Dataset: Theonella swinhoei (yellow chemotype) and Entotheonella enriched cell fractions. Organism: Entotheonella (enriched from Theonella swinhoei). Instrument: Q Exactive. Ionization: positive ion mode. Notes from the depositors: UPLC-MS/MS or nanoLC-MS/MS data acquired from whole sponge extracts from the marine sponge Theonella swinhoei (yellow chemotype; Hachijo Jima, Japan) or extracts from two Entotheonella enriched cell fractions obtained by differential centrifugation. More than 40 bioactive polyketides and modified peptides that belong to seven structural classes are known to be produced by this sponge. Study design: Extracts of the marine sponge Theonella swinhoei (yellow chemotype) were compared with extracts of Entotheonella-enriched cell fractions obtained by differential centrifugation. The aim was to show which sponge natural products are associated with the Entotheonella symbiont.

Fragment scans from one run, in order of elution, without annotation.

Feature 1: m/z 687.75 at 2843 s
223.0633(2598)
225.0423(2700)
233.1747(10000)
285.0096(5630)
299.0620(3774)
355.0700(7124)
356.0705(3372)
357.0672(2820)
359.0282(6812)
360.0291(4185)
361.0257(3513)
393.2984(3848)
413.2664(3052)
505.3333(2595)

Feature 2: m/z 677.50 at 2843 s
142.1225(1266)
149.0232(1586)
149.1325(3611)
157.1224(1204)
163.1481(2382)
175.1328(2634)
177.1640(2037)
233.1750(1190)
303.3042(7485)
304.3084(2103)
321.3148(7305)
322.3188(1741)
338.3413(10000)
339.3452(3247)

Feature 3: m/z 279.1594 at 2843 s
57.0707(1461)
69.0707(442)
95.0861(404)
118.9429(2084)
136.9532(1372)
149.0234(10000)
150.0267(936)
160.9895(1851)
179.0001(3796)

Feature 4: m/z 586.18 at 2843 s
133.0859(618)
149.0233(2227)
157.1223(2048)
175.1329(4233)
227.2004(10000)
228.2041(2006)
233.1747(1245)
312.3259(635)
413.2654(966)
584.4584(409)

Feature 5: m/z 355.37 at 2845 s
81.0705(5337)
83.0861(8887)
95.0861(6831)
97.1017(10000)
109.1016(5137)
111.1172(5903)
114.0916(2751)
121.1014(3811)
123.1171(3071)
135.1169(4734)
149.1325(3535)
303.3044(3877)
321.3149(3350)
338.3415(4709)

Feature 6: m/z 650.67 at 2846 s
157.1224(451)
175.1329(974)
227.2004(1301)
228.2039(776)
250.2528(436)
264.2680(710)
278.2841(444)
312.3259(10000)
313.3292(2649)
321.3144(437)
338.3415(717)

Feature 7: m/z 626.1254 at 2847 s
149.0233(1707)
157.0862(1293)
157.1224(1566)
175.1330(3652)
227.2004(3660)
233.1746(859)
312.3260(10000)
313.3291(4070)
319.1679(795)
355.0692(541)
413.2650(503)
429.2320(957)
430.2351(659)
563.2266(1322)

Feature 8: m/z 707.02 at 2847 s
147.0652(563)
149.0234(3428)
157.1224(901)
171.1379(1827)
175.1329(2124)
199.1692(2214)
227.2005(10000)
233.1747(730)
255.2317(2649)
283.2628(2419)
299.2579(1263)
312.3254(815)
313.2733(1338)
413.2664(1102)

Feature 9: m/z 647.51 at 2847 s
175.1327(751)
199.1693(579)
227.2005(10000)
228.2039(1577)
255.2316(598)
312.3257(6235)
338.3412(554)

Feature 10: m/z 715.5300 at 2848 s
149.0234(10000)
150.0266(955)
157.1225(1516)
167.0341(1102)
171.1381(1705)
175.1330(3748)
227.2006(4802)
233.1745(1526)
309.2787(2590)
312.3258(690)
413.2677(881)
505.3344(746)
679.4608(814)
713.5182(2468)

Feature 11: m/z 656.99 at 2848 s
149.0234(2385)
157.1223(3977)
175.1329(9834)
176.1361(1102)
227.2005(10000)
228.2039(1350)
233.1745(3574)
264.2683(1058)
312.3257(3354)
413.2657(1130)
505.3348(1105)
562.4794(1896)
576.4947(3792)
577.4996(1339)

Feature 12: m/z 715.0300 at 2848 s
149.0234(10000)
150.0267(804)
157.1223(1898)
167.0341(1021)
171.1381(788)
175.1329(4216)
177.0545(806)
227.2005(4683)
233.1746(1770)
309.2777(886)
312.3258(1163)
376.3185(1114)
413.2660(848)
713.5193(2069)

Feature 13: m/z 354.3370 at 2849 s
57.0707(5664)
67.0550(2581)
69.0706(8740)
71.0863(4841)
81.0705(6157)
83.0861(9854)
85.1018(2988)
95.0861(7363)
97.1017(10000)
109.1016(4697)
111.1172(4622)
121.1014(3660)
135.1169(3750)
149.1326(2542)

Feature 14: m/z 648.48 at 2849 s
175.1328(485)
227.2004(7051)
228.2039(1304)
255.2315(483)
303.3045(676)
312.3257(10000)
313.3289(1642)
321.3141(475)
338.3412(735)

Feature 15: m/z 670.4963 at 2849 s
148.0250(3247)
149.0233(6885)
175.1330(3486)
227.2005(4851)
285.0093(2367)
299.0613(1953)
312.3258(10000)
313.3291(2322)
355.0697(2683)
359.0282(1758)
360.3233(1616)
520.3006(4045)
521.3040(2820)
670.4952(4873)

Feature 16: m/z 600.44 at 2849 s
175.1330(8652)
176.1364(972)
233.1747(3699)
250.2530(2200)
264.2684(10000)
312.3258(5156)
313.3292(3240)
314.3324(1199)
389.2503(1519)
413.2662(4519)
414.2687(1173)
447.2923(2164)
505.3345(2151)
563.3766(1887)

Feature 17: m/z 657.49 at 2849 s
157.1223(4094)
175.1329(9971)
227.2004(10000)
228.2040(1700)
233.1747(3376)
312.3257(4834)
313.3289(1697)
413.2655(2107)
447.2919(1786)
505.3345(1873)
562.4805(6191)
576.4965(7393)
577.4990(3730)
621.4207(1779)

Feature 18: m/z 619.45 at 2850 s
149.0234(450)
157.1223(606)
175.1329(1322)
227.2004(8618)
228.2040(843)
233.1745(418)
239.1065(4175)
240.1099(632)
250.2527(2385)
264.2683(10000)
265.2723(1620)
278.2839(553)
312.3257(1919)

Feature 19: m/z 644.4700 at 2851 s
133.0863(1016)
149.0235(3840)
157.1223(2776)
175.1330(6538)
191.1432(1041)
233.1743(2162)
264.2685(2333)
312.3258(10000)
313.3287(2402)
334.3082(1842)
413.2655(1532)
562.4804(8496)
563.4835(4790)
564.4906(1179)

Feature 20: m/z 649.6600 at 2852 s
175.1329(549)
227.2004(6455)
228.2037(1328)
264.2682(842)
278.2839(417)
312.3256(10000)
313.3289(2299)
321.3151(491)
338.3418(595)

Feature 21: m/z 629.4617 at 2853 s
175.1330(6689)
227.2005(10000)
228.2039(1658)
233.1747(2856)
285.0093(1266)
299.0612(991)
312.3258(4851)
313.3290(1204)
355.0697(2091)
356.0697(941)
359.0278(727)
413.2661(2754)
564.2310(854)
627.4707(707)

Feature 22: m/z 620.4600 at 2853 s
175.1330(629)
227.2005(10000)
228.2039(1501)
239.1065(2920)
240.1099(660)
250.2527(1368)
264.2684(5801)
265.2723(1097)
312.3257(2568)
313.3290(507)

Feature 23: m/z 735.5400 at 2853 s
157.1223(2495)
167.0341(1246)
171.1380(6177)
174.9922(1488)
175.1330(6470)
184.0733(1364)
227.2005(10000)
228.2040(1168)
233.1743(2108)
283.2628(3059)
309.2785(4373)
310.2812(1223)
312.3257(3081)
413.2661(2416)

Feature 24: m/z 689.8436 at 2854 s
149.0234(3745)
157.1224(1130)
171.1380(1824)
175.1330(3118)
199.1693(930)
227.2005(10000)
228.2041(941)
233.1745(1265)
255.2320(1177)
283.2629(2639)
301.1415(494)
312.3259(1349)
413.2661(935)
542.2832(462)

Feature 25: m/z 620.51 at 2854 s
149.0235(406)
175.1331(692)
227.2005(10000)
228.2040(1556)
239.1065(3223)
240.1098(621)
250.2528(1410)
264.2684(6211)
265.2722(1263)
278.2839(437)
312.3258(3137)
313.3294(515)

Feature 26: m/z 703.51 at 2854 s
149.0234(10000)
150.0267(1056)
167.0339(955)
195.0029(675)
312.3258(1786)
313.3289(514)

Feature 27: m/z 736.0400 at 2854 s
157.1224(1599)
167.0340(804)
171.1380(3320)
175.1330(3481)
184.0734(1179)
227.2005(10000)
228.2040(1672)
233.1747(1243)
255.2323(969)
283.2630(1892)
309.2786(2190)
312.3258(2783)
313.2740(1055)
413.2658(1631)

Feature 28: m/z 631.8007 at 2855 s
149.0234(2966)
157.1224(1760)
175.1330(4209)
227.2004(936)
228.2042(598)
233.1748(1692)
250.2528(813)
262.2529(1364)
264.2685(4221)
265.2728(704)
276.2684(1038)
312.3259(10000)
313.3292(2317)
413.2656(908)

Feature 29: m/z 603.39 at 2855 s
227.2005(8521)
228.2039(1343)
239.1066(10000)
240.1098(1724)
264.2683(435)

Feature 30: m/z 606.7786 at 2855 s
149.0234(419)
157.1222(632)
175.1329(1412)
227.2005(1316)
228.2040(914)
233.1744(482)
239.1068(2568)
240.1100(1534)
312.3257(10000)
313.3292(1035)
341.2367(724)
429.2329(1947)
430.2372(731)

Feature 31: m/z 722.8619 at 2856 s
157.1224(828)
167.0340(716)
175.1331(1981)
227.2004(1173)
233.1744(820)
301.1409(1881)
311.2583(850)
312.3258(2639)
313.2735(10000)
314.2767(2092)
356.2117(1006)
357.2090(869)
413.2660(6870)
414.2698(1112)

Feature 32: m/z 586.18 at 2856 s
133.0859(579)
149.0234(2325)
157.1222(2551)
159.1380(471)
175.1329(5615)
176.1359(527)
227.2004(10000)
228.2037(1831)
233.1741(1359)
301.1418(583)
312.3257(3127)
313.3292(1732)
362.1392(465)
413.2667(1201)

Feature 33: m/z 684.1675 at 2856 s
149.0234(7070)
157.1223(2423)
175.1330(5698)
285.0097(2578)
312.3254(4585)
338.2005(3372)
339.2002(2468)
356.2118(10000)
357.2105(8652)
359.0280(4624)
374.2223(3347)
375.2209(2510)
413.2657(3020)
520.3005(4844)

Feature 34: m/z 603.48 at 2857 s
175.1329(464)
227.2005(9756)
228.2039(1615)
239.1065(10000)
240.1098(1727)

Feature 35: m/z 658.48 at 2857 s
227.2005(4553)
228.2039(1384)
233.1747(5127)
312.3258(10000)
313.3291(2771)
389.2511(1270)
413.2678(1523)
447.2935(1823)
505.3348(1830)
562.4802(1667)
563.3765(1609)
576.4960(4546)
577.5004(2146)
621.4172(1627)

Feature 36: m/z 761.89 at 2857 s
157.1223(1481)
171.1380(4253)
175.1332(4004)
184.0734(2639)
227.2005(4602)
233.1746(1578)
285.0097(1724)
299.0615(3074)
309.2789(4451)
312.3264(1987)
355.0697(1716)
359.0277(2134)
393.2974(10000)
413.2663(1335)

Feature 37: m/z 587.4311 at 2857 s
133.0860(1390)
149.0236(2321)
157.1223(5117)
159.1381(881)
175.1330(10000)
176.1360(969)
191.1428(1522)
227.2001(3367)
228.2037(2159)
233.1749(2910)
301.1407(2220)
312.3255(2524)
313.3289(986)
413.2660(6328)

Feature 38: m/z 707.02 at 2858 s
149.0234(8813)
150.0267(1421)
157.1223(1096)
167.0339(1123)
171.1381(1584)
175.1330(2515)
227.2005(10000)
233.1747(1006)
283.2629(2288)
299.2580(2502)
312.3257(3125)
313.2734(2964)
313.3281(851)
413.2665(1072)

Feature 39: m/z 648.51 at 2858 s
227.2004(10000)
228.2037(1846)
264.2683(536)
312.3256(6113)
313.3289(990)
338.3412(405)

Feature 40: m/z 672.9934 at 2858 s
227.2003(2917)
228.2039(477)
233.1746(988)
259.2418(840)
312.3257(10000)
313.3289(4597)
314.3320(623)
338.3413(555)
355.0694(538)
360.3232(641)
393.2973(719)
413.2658(533)
576.4963(731)
670.4954(922)

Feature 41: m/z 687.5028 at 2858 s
223.0633(3030)
227.2004(3601)
233.1746(10000)
285.0094(5332)
299.0616(4004)
312.3257(9253)
355.0696(7114)
356.0700(3523)
359.0282(8203)
360.0287(4810)
361.0256(4316)
393.2964(3489)
413.2654(3477)
521.3036(3252)

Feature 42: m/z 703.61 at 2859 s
149.0234(10000)
150.0267(1060)
167.0340(925)
175.1331(417)
195.0029(885)
312.3257(1609)
355.0696(403)

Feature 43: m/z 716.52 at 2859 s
227.2004(10000)
233.1747(4775)
299.2578(1589)
309.2783(7622)
312.3256(7969)
313.3282(1637)
356.2115(2510)
363.2886(2260)
405.2005(1974)
413.2655(1926)
419.2148(2595)
433.2333(2130)
679.4621(1738)
714.5256(2013)

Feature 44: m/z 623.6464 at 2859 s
59.0500(1968)
312.3258(10000)
313.3291(2390)

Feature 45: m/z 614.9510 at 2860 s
175.1331(9033)
195.0839(2681)
227.2005(5527)
233.1746(4102)
264.2686(10000)
278.2843(2712)
299.0611(2703)
300.0620(2144)
312.3259(8125)
313.3289(3083)
389.1607(4397)
390.1664(3025)
413.2663(3806)
517.1944(2058)

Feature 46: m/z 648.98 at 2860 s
227.2005(10000)
228.2039(1879)
264.2684(1016)
278.2839(431)
312.3258(5996)
313.3290(1081)

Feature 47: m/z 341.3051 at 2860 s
55.0551(2546)
57.0707(9077)
67.0550(2893)
69.0706(10000)
71.0863(7998)
81.0705(5186)
83.0862(8828)
85.1018(4739)
95.0861(6943)
97.1017(6885)
109.1016(4109)
111.1172(3198)
121.1016(2634)
123.1169(1851)

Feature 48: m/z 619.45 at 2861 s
175.1330(485)
227.2005(10000)
228.2040(1105)
239.1066(2656)
240.1097(403)
264.2684(576)
312.3259(1138)

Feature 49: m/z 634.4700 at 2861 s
175.1329(1395)
233.1746(669)
239.1065(880)
250.2528(1594)
264.2684(10000)
265.2718(2092)
278.2839(3091)
279.2874(682)
312.3257(3506)
313.3288(555)

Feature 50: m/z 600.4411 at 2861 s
175.1329(6445)
176.1364(677)
227.2004(4041)
233.1746(2849)
239.1065(10000)
264.2679(886)
312.3256(8853)
313.3290(6328)
314.3321(3271)
389.2503(726)
413.2662(2002)
447.2928(803)
505.3323(832)
563.3772(731)

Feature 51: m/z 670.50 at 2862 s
148.0250(2598)
149.0232(1815)
175.1329(766)
227.2006(1077)
285.0095(640)
299.0617(456)
312.3258(10000)
313.3290(2380)
355.0699(582)
359.0280(462)
520.3005(3242)
521.3040(1863)
522.3035(672)
670.4954(2705)

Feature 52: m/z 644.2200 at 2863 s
149.0233(2058)
157.1223(1411)
175.1328(3313)
191.1429(662)
227.2005(406)
233.1741(1090)
264.2684(1677)
276.2680(1023)
278.2838(537)
312.3256(10000)
313.3291(2510)
314.3320(429)
334.3073(1636)
413.2639(504)

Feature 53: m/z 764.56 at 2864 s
167.0339(4377)
175.1331(10000)
184.0733(2900)
227.2004(2688)
233.1745(3630)
252.2683(1791)
255.2317(1836)
312.3259(4561)
375.1964(1857)
376.3185(9316)
389.1601(2148)
393.2976(7070)
394.3001(2220)
413.2658(1488)

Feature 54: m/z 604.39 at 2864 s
227.2005(4680)
228.2039(825)
239.1065(10000)
240.1097(2015)

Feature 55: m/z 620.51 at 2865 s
135.0806(527)
175.1330(551)
227.2005(10000)
228.2039(1479)
239.1065(4597)
240.1099(939)
264.2683(620)
295.1691(509)
312.3257(1505)

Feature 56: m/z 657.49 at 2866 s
149.0233(710)
157.1223(1033)
175.1330(2729)
227.2004(2427)
228.2043(417)
233.1748(974)
312.3258(2084)
313.3290(811)
576.4964(10000)
577.4996(4478)
578.5037(1003)

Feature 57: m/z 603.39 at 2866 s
227.2004(3984)
228.2037(648)
239.1064(10000)
240.1096(1685)

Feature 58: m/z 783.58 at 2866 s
175.1329(643)
281.1721(435)
301.1408(1205)
312.3259(432)
393.2971(10000)
394.3004(2544)
413.2658(4910)
414.2692(1348)

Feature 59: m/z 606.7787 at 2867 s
149.0233(480)
157.1223(935)
175.1329(1815)
227.2003(2443)
228.2038(1840)
233.1744(664)
239.1065(9375)
240.1098(5151)
241.1124(1241)
312.3257(10000)
313.3290(1076)
321.2787(480)
341.2359(1064)
429.2326(422)

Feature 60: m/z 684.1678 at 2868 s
149.0234(5898)
175.1329(5127)
285.0096(2649)
312.3258(3872)
338.2004(3284)
339.1992(2434)
355.0694(2527)
356.2117(10000)
357.2097(9600)
359.0281(5190)
374.2217(3142)
375.2211(2891)
413.2653(2524)
520.3004(4453)
